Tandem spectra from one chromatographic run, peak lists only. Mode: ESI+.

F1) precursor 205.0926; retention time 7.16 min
<mass>121.0368 149.0229 170.0844</mass>
<RelativeIntensity>19 100 7</RelativeIntensity>

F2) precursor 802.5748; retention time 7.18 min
<mass>184.0731 390.2777 413.3040 522.3533 536.3176 661.5452 661.5723 744.5864 802.5843</mass>
<RelativeIntensity>8 7 15 4 2 4 2 43 100</RelativeIntensity>

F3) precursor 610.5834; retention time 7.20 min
<mass>59.0629 252.2702 264.2694 562.5500 574.5536 575.4918 592.5665 610.5836</mass>
<RelativeIntensity>5 6 28 8 24 11 100 49</RelativeIntensity>

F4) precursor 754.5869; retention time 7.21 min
<mass>252.2689 264.2690 282.2798 328.3207 365.2653 389.3040 390.3089 391.3103 562.5576 574.5565 576.5717 592.5661 613.5484</mass>
<RelativeIntensity>9 53 4 5 5 5 10 8 15 100 19 36 12</RelativeIntensity>

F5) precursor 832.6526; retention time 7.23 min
<mass>184.0729 774.6002 814.6503 832.6578</mass>
<RelativeIntensity>12 100 7 56</RelativeIntensity>

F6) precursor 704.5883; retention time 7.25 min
<mass>313.2732 314.2771 315.2805 339.2904 340.2940 341.2974 364.2625 365.2664 366.2680 391.2802 392.2852 562.5227 563.5345 686.5352</mass>
<RelativeIntensity>25 31 17 63 100 67 33 49 28 16 14 12 95 14</RelativeIntensity>

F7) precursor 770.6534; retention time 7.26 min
<mass>184.0735 504.3430 629.5508 768.1500</mass>
<RelativeIntensity>100 6 78 5</RelativeIntensity>

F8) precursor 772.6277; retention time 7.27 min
<mass>184.0741 264.2693 562.5538 574.5573 576.5733 592.5678 610.5801 631.5582 754.6208 772.6191</mass>
<RelativeIntensity>13 12 6 27 3 31 3 6 76 100</RelativeIntensity>

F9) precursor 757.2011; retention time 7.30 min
<mass>264.2672 265.2721 282.2756 558.5591 559.5635 560.5878 576.5676 577.5710 587.5219 594.5832 595.5843 615.5561 738.6241 739.6231</mass>
<RelativeIntensity>45 5 5 16 10 4 57 16 4 14 7 4 100 55</RelativeIntensity>

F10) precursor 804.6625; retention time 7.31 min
<mass>184.0729 388.2591 415.3182 417.3357 663.5679 746.6012</mass>
<RelativeIntensity>15 19 5 48 18 100</RelativeIntensity>

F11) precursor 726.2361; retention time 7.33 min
<mass>339.2897 388.2542 390.2809 390.2963 585.5259</mass>
<RelativeIntensity>100 26 57 8 18</RelativeIntensity>

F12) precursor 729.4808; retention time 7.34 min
<mass>292.3000 293.3042 305.2842 306.2875 339.2892 340.2931 390.2767 391.2808 462.2990 463.3026 587.5403 588.5433 711.5528 727.2356</mass>
<RelativeIntensity>6 6 5 5 100 93 85 81 12 14 11 84 15 5</RelativeIntensity>

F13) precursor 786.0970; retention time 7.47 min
<mass>184.0726 588.5695 606.5811 767.6469 768.6331</mass>
<RelativeIntensity>100 5 6 6 18</RelativeIntensity>

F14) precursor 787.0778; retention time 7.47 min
<mass>184.0731 185.0761 264.2670 588.5721 606.5812 768.6359 769.6393 787.0701</mass>
<RelativeIntensity>100 8 9 15 21 56 12 10</RelativeIntensity>

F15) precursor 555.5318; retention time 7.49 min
<mass>285.2420 313.2727 537.5197 555.5338</mass>
<RelativeIntensity>4 71 100 33</RelativeIntensity>

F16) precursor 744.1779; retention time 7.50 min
<mass>184.0754 184.0894 339.2921 340.2918 354.3093 603.5352 744.1728</mass>
<RelativeIntensity>40 6 16 23 8 100 12</RelativeIntensity>

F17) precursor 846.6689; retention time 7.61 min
<mass>184.0735 661.6136 788.6171</mass>
<RelativeIntensity>10 100 96</RelativeIntensity>

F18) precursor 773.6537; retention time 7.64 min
<mass>184.0730 631.5677 632.5692 755.6477 773.6467</mass>
<RelativeIntensity>26 3 38 4 100</RelativeIntensity>

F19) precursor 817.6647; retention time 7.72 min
<mass>184.0734 185.0761 264.2677 602.5843 620.5961 638.6085 730.5726 782.6494 800.6615 817.6634</mass>
<RelativeIntensity>9 3 4 17 24 5 7 77 48 100</RelativeIntensity>

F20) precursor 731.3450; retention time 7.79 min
<mass>294.3152 307.2989 308.3006 339.2895 340.2932 392.2927 393.2965 462.2968 463.3010 589.5543 590.5592 713.5672</mass>
<RelativeIntensity>5 5 6 100 82 60 50 8 8 10 51 8</RelativeIntensity>

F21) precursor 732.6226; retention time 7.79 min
<mass>307.2964 308.3014 339.2892 340.2930 341.2962 392.2922 393.2953 394.2982 463.2982 464.3028 589.5522 590.5571 591.5622 714.5698</mass>
<RelativeIntensity>4 7 67 100 62 36 58 36 9 7 7 11 59 10</RelativeIntensity>

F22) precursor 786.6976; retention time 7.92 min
<mass>264.2683 265.2720 588.5978 604.6049 605.6047 606.6093 624.6193 768.6619</mass>
<RelativeIntensity>11 11 10 5 12 33 6 100</RelativeIntensity>

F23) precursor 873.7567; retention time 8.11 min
<mass>184.0733 687.6302 688.6305 815.6969</mass>
<RelativeIntensity>14 9 100 91</RelativeIntensity>

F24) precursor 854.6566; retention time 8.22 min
<mass>264.2679 644.6352 656.6332 674.6448 692.6558 836.6983</mass>
<RelativeIntensity>6 5 31 38 8 100</RelativeIntensity>

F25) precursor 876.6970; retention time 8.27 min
<mass>184.0726 689.6435 690.6470 691.6509 735.6206 817.6666 818.6565 876.6875</mass>
<RelativeIntensity>1 1 2 12 1 2 17 100</RelativeIntensity>

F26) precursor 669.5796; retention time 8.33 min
<mass>649.5418 651.6118 651.6482</mass>
<RelativeIntensity>8 8 100</RelativeIntensity>

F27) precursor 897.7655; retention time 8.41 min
<mass>184.0726 185.0750 641.6362 658.6437 659.6437 711.6238 712.6318 778.6216 796.7072 810.6352 821.6752 821.7125 837.6785 897.7601</mass>
<RelativeIntensity>3 2 2 2 4 2 2 4 2 2 2 5 39 100</RelativeIntensity>

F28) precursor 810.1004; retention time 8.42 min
<mass>184.0727 264.2775 390.3009 392.3004 419.3601 421.3865 626.5687 626.6005 629.6002 630.6134 669.6158 791.6795 792.6537 792.6876</mass>
<RelativeIntensity>38 38 66 95 68 61 42 33 33 100 69 37 68 79</RelativeIntensity>

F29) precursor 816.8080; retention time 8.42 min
<mass>124.9998 184.0728 185.0752 798.6956 814.0960</mass>
<RelativeIntensity>6 100 38 29 11</RelativeIntensity>

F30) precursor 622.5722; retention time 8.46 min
<mass>264.2667 266.2849 282.2784 339.2900 586.5923 604.6008</mass>
<RelativeIntensity>38 4 5 50 8 100</RelativeIntensity>

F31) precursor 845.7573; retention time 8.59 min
<mass>124.9997 184.0730 185.0756 842.9854</mass>
<RelativeIntensity>6 100 38 18</RelativeIntensity>

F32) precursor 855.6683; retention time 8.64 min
<mass>184.0730 683.5945 713.6414 714.6447 807.5856 844.6774 855.6721</mass>
<RelativeIntensity>9 4 4 41 7 56 100</RelativeIntensity>

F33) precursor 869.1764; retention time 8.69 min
<mass>184.0731 663.6125 683.5900 684.5968 685.5995 808.5801 808.6071 809.5944 833.6084 844.6794 845.6794 866.6579 867.6652 869.1758</mass>
<RelativeIntensity>74 9 12 9 31 7 8 46 12 75 67 100 83 65</RelativeIntensity>

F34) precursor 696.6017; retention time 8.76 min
<mass>265.2413 396.3260 397.3302 398.3334 399.3379 421.3340 422.3360 423.3397 576.5046 577.5113 581.5476 591.5361 678.6711 696.6021</mass>
<RelativeIntensity>1 3 5 10 7 5 11 11 7 25 2 3 2 100</RelativeIntensity>

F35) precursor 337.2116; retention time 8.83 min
<mass>59.0625 279.0910</mass>
<RelativeIntensity>100 15</RelativeIntensity>

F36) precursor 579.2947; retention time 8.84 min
<mass>301.1428 579.2950</mass>
<RelativeIntensity>100 13</RelativeIntensity>

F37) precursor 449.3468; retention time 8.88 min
<mass>59.0627 125.0071 321.2136 322.2141 393.3156</mass>
<RelativeIntensity>100 6 41 15 16</RelativeIntensity>

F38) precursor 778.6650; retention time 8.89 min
<mass>88.1127 193.0175 387.2865 389.3068 392.2988 473.3334 547.4584 547.4802 575.4886 575.5149 605.5558 725.6010 743.6183 743.6447</mass>
<RelativeIntensity>22 12 19 24 16 35 19 29 20 27 13 20 100 19</RelativeIntensity>

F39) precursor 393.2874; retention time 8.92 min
<mass>149.0231 150.0269 151.0284 167.0329 168.0343 263.1719 280.1617 281.1651</mass>
<RelativeIntensity>100 100 55 13 20 7 18 5</RelativeIntensity>

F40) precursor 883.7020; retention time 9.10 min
<mass>184.0728 711.6230 835.6175 872.7106 883.6957</mass>
<RelativeIntensity>8 6 10 100 27</RelativeIntensity>

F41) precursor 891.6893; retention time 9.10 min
<mass>504.3464 573.4934 574.4907 575.5052 576.5084 590.4564 601.5164 602.5232 618.5143 689.6425 707.5023 856.7468 874.7554 891.6845</mass>
<RelativeIntensity>5 2 4 5 8 5 2 5 4 2 3 23 11 100</RelativeIntensity>

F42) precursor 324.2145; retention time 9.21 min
<mass>149.0240 205.0844 279.1614 324.2180</mass>
<RelativeIntensity>55 38 42 100</RelativeIntensity>

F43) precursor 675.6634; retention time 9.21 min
<mass>360.3518 640.6284 675.6656</mass>
<RelativeIntensity>20 100 11</RelativeIntensity>

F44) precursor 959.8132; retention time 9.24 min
<mass>184.0733 680.6243 681.6251 872.7135 959.8118</mass>
<RelativeIntensity>5 6 15 100 53</RelativeIntensity>

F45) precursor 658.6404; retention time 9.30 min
<mass>360.3499 640.6293 658.6453</mass>
<RelativeIntensity>19 100 13</RelativeIntensity>

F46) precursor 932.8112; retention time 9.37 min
<mass>184.0728 873.7106 874.7155 897.7778 932.7986</mass>
<RelativeIntensity>4 11 81 4 100</RelativeIntensity>

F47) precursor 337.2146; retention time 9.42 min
<mass>59.0635 337.2142</mass>
<RelativeIntensity>100 35</RelativeIntensity>

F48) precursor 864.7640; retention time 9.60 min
<mass>519.4412 543.4410 549.4897 551.5023 565.4822 573.4834 577.5179 591.4979 593.5106 623.5028 829.7209 847.7381 864.7546</mass>
<RelativeIntensity>6 2 5 4 18 2 25 38 2 4 2 10 100</RelativeIntensity>

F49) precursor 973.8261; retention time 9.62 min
<mass>184.0737 872.7070 886.7236 900.7316 914.6887</mass>
<RelativeIntensity>10 94 100 4 5</RelativeIntensity>

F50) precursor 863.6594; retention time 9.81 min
<mass>88.1119 575.5040 576.5065 603.5345 604.5350 846.7310 847.6746 860.9017 863.6544</mass>
<RelativeIntensity>4 2 3 9 22 2 1 1 100</RelativeIntensity>

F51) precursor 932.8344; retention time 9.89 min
<mass>599.5031 603.5356 619.5395 631.5167 633.5395 635.5032 845.6573 845.6835 850.7015 874.7198 915.7366 915.8089</mass>
<RelativeIntensity>10 43 5 6 100 12 6 7 15 38 6 5</RelativeIntensity>

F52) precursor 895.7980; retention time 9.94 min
<mass>287.2375 573.4894 574.4924 576.5074 596.4753 597.4903 598.4932 599.5046 600.5074 602.5232 623.5055 624.5093 860.7221 878.7346</mass>
<RelativeIntensity>9 65 100 11 16 30 57 20 39 13 18 40 9 82</RelativeIntensity>

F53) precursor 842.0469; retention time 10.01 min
<mass>184.0728 184.0971 573.5005 687.6285 806.7471 823.7232 823.7465</mass>
<RelativeIntensity>100 11 9 14 15 23 17</RelativeIntensity>

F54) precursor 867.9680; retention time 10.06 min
<mass>88.1121 89.1167 184.0737 523.4559 523.4721 551.5093 578.5101 579.5197 580.5131 593.5128 623.4844 682.5865 684.5808 850.7332</mass>
<RelativeIntensity>99 57 78 82 75 44 50 45 100 55 47 59 49 55</RelativeIntensity>

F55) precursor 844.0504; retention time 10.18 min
<mass>184.0740 185.0735 547.4929 573.4690 573.4977 575.4801 599.5218 659.5654</mass>
<RelativeIntensity>100 5 11 7 4 15 9 12</RelativeIntensity>

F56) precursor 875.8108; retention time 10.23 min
<mass>574.4907 575.4971 576.5036 577.5095 578.5129 579.5242 580.5264 600.5063 601.5104 602.5148 603.5254 604.5289 840.7419 858.7535</mass>
<RelativeIntensity>23 53 85 100 81 15 11 35 71 70 33 28 9 77</RelativeIntensity>

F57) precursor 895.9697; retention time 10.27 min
<mass>184.0737 293.2228 311.2345 313.2733 551.5049 573.4904 599.4990 623.5009 712.6321 836.6105 836.6482 878.7433 879.7319 879.7606</mass>
<RelativeIntensity>11 7 11 5 100 6 8 61 14 20 5 5 9 11</RelativeIntensity>

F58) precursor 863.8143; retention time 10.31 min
<mass>562.4875 563.4942 564.5008 565.5073 566.5094 576.5015 577.5098 578.5081 588.5051 589.5076 590.5135 603.5250 604.5283 846.7542</mass>
<RelativeIntensity>33 72 100 93 71 58 70 60 34 72 68 42 44 37</RelativeIntensity>

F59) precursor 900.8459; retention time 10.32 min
<mass>575.5012 576.5068 577.5128 599.5009 600.5060 601.5150 602.5225 603.5291 604.5388 605.5402 626.5220 627.5274 865.7571 883.7662</mass>
<RelativeIntensity>6 6 8 22 44 100 44 77 21 23 7 12 11 71</RelativeIntensity>

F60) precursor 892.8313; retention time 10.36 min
<mass>88.1134 549.4900 550.4892 575.5058 578.5244 832.7581 892.8251</mass>
<RelativeIntensity>25 1 1 2 2 1 100</RelativeIntensity>

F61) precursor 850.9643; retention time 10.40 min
<mass>549.4866 550.4913 551.4973 552.5071 553.5096 575.5040 576.5067 577.5098 578.5219 579.5252 604.5344 605.5389 833.7495</mass>
<RelativeIntensity>9 22 34 39 41 29 87 100 19 23 4 7 6</RelativeIntensity>

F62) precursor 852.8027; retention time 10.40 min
<mass>550.4943 551.4906 552.4990 553.5085 554.5135 555.5226 575.5164 576.5065 577.5095 578.5120 579.5169 580.5266 581.5302 835.7561</mass>
<RelativeIntensity>8 15 27 39 26 16 4 19 65 100 71 15 13 6</RelativeIntensity>

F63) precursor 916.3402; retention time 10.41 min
<mass>610.8705 611.8792 612.8853 613.8917 916.3401</mass>
<RelativeIntensity>4 45 41 16 100</RelativeIntensity>

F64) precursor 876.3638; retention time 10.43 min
<mass>575.5032 576.5056 577.5142 578.5209 579.5249 601.5187 602.5217 603.5265 604.5370 605.5406 858.7627 859.7644</mass>
<RelativeIntensity>51 97 63 84 24 43 100 36 13 4 14 10</RelativeIntensity>

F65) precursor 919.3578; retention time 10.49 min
<mass>613.8914 614.8951 615.8994 919.3572</mass>
<RelativeIntensity>32 61 3 100</RelativeIntensity>

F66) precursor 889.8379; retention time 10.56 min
<mass>575.4993 576.5063 588.5029 589.5187 590.5228 591.5339 592.5396 601.5198 602.5225 603.5344 604.5370 615.5316 616.5367 872.7764</mass>
<RelativeIntensity>9 16 11 52 100 37 72 34 70 16 35 9 20 24</RelativeIntensity>

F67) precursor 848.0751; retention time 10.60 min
<mass>184.0752 548.4682 550.4958 573.4851 574.4888 575.5069 575.5342 576.4891 576.5208 577.5054 602.5071 760.6011 830.7396 830.7553</mass>
<RelativeIntensity>23 51 43 32 83 100 21 32 23 18 25 28 49 18</RelativeIntensity>

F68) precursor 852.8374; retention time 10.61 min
<mass>551.5008 552.5076 553.5109 577.5190 578.5229 579.5264</mass>
<RelativeIntensity>18 40 41 26 85 100</RelativeIntensity>

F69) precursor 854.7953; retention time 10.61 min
<mass>551.4963 552.5060 553.5072 554.5097 555.5104 577.5363 578.5221 579.5191 580.5296 581.5333 854.7978</mass>
<RelativeIntensity>1 6 13 11 8 1 7 20 22 16 100</RelativeIntensity>

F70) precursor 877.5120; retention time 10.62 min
<mass>265.2534 575.5046 576.5084 577.5186 578.5220 579.5343 580.5374 603.5345 604.5389 605.5509 606.5533 860.7813</mass>
<RelativeIntensity>4 18 19 100 67 12 12 79 58 4 5 8</RelativeIntensity>

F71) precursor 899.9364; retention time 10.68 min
<mass>184.0739 599.5046 600.5048 601.5136 602.5223 603.5303 604.5341 864.7501 882.7688</mass>
<RelativeIntensity>7 36 77 66 100 9 12 7 53</RelativeIntensity>

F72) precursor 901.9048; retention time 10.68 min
<mass>184.0727 600.5042 601.5182 602.5226 603.5333 604.5380 605.5475 884.7778</mass>
<RelativeIntensity>6 5 60 100 41 53 7 23</RelativeIntensity>

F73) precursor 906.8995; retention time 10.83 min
<mass>265.2527 577.5203 578.5236 579.5269 603.5350 604.5380 605.5432 606.5526 607.5558 631.5660 632.5702 633.5733 889.8148 903.9482</mass>
<RelativeIntensity>5 9 27 21 41 77 92 100 96 5 19 24 19 6</RelativeIntensity>

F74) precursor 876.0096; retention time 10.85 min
<mass>575.5004 576.5039 577.5151 578.5202 601.5171 602.5192 603.5363 604.5377 690.6431 858.7582</mass>
<RelativeIntensity>50 100 36 61 37 87 10 20 9 17</RelativeIntensity>

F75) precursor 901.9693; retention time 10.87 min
<mass>184.0719 601.5169 602.5216 603.5336 604.5355 884.7750</mass>
<RelativeIntensity>6 50 100 31 49 22</RelativeIntensity>

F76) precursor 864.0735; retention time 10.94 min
<mass>563.5392 564.5429 577.5197 578.5197 589.5538 590.5584 592.5718 604.5366 846.7938</mass>
<RelativeIntensity>53 100 9 19 29 63 5 9 26</RelativeIntensity>

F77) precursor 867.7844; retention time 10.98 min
<mass>579.5358 580.5384</mass>
<RelativeIntensity>40 100</RelativeIntensity>

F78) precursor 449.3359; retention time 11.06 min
<mass>59.0626 88.1138 449.3397</mass>
<RelativeIntensity>56 3 100</RelativeIntensity>

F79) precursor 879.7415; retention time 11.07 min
<mass>575.5023 577.5146 578.5226 579.5294 580.5336 597.4932 604.5394 605.5457 606.5512 623.5016 879.7491</mass>
<RelativeIntensity>1 6 10 6 9 1 1 6 10 1 100</RelativeIntensity>

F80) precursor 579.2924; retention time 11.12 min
<mass>301.1404 579.2933</mass>
<RelativeIntensity>100 17</RelativeIntensity>

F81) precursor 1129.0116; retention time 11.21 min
<mass>549.4803 551.5030 573.4887 575.5043 577.5165 599.4980 601.5154 603.5389 829.7180 829.7437 831.7430 855.7408 1112.0151 1129.0126</mass>
<RelativeIntensity>2 2 6 11 9 3 3 3 5 3 3 35 2 100</RelativeIntensity>

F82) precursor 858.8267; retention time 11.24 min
<mass>184.0717 559.5420 561.4788 561.5598 563.5751 573.4890 576.5142 578.5154 585.5469 585.5706 587.5634 599.4908 602.5273 841.8016</mass>
<RelativeIntensity>40 59 7 100 8 7 6 9 9 6 14 8 10 28</RelativeIntensity>

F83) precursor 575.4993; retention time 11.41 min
<mass>57.0731 123.1150 149.0204 150.0283 205.0816 205.0958 206.0903 239.2313 279.1613 280.1613 573.6915 575.4985</mass>
<RelativeIntensity>1 3 7 2 4 2 4 1 15 15 1 100</RelativeIntensity>

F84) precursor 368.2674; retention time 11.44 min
<mass>88.1130 89.1160 90.1184 199.9657 368.2692</mass>
<RelativeIntensity>100 40 6 5 48</RelativeIntensity>

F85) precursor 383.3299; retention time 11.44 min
<mass>301.1430 383.3322</mass>
<RelativeIntensity>100 67</RelativeIntensity>

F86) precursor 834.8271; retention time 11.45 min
<mass>533.5403 535.4745 535.5438 537.4800 561.5611 563.5726 575.4990 577.5816 591.6135 747.4950 774.5327 775.5602 817.8145 834.8267</mass>
<RelativeIntensity>5 5 37 4 40 19 6 3 6 8 4 4 6 100</RelativeIntensity>

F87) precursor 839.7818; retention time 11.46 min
<mass>184.0746 565.5137 654.5570 762.5237 774.4816 774.5523 780.5807 780.6031 837.0807 839.7776</mass>
<RelativeIntensity>2 2 1 2 1 2 1 4 3 100</RelativeIntensity>

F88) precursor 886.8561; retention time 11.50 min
<mass>184.0723 563.5778 587.5096 587.5745 587.5981 589.5172 589.5948 599.4976 601.5226 613.5942 826.5433 869.7771 869.8509 886.8565</mass>
<RelativeIntensity>18 7 14 19 8 20 46 5 12 4 4 5 4 100</RelativeIntensity>

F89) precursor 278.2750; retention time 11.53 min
<mass>98.9756 149.0221 158.0126 205.0861 218.0346 218.0679 243.1254</mass>
<RelativeIntensity>20 100 44 19 5 6 5</RelativeIntensity>

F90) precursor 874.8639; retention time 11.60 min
<mass>575.5027 577.5179 601.5186 603.5322 689.6437 857.7575</mass>
<RelativeIntensity>100 64 76 24 20 16</RelativeIntensity>

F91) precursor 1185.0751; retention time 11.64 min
<mass>575.5153 601.5189 603.5364 605.5524 631.5699 857.7647 883.7782 885.7867 887.7936 911.8344 1168.0287 1168.0715 1185.0714</mass>
<RelativeIntensity>1 5 13 5 3 1 7 17 2 2 2 2 100</RelativeIntensity>

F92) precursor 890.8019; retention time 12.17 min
<mass>59.0627 577.5255 589.5212 590.5173 591.5316 592.5295 603.5302 605.5474 617.5444 803.5558 808.5892 832.6710 873.7820 890.8010</mass>
<RelativeIntensity>1 2 2 2 16 1 8 2 3 4 1 1 1 100</RelativeIntensity>

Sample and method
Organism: Mus musculus
Study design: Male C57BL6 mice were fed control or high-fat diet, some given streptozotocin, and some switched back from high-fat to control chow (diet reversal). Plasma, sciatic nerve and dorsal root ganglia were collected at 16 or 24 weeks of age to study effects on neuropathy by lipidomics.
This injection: time: 16 weeks of age; material: sciatic nerve; strain: C57BL/6; treatment: high-fat diet
Title: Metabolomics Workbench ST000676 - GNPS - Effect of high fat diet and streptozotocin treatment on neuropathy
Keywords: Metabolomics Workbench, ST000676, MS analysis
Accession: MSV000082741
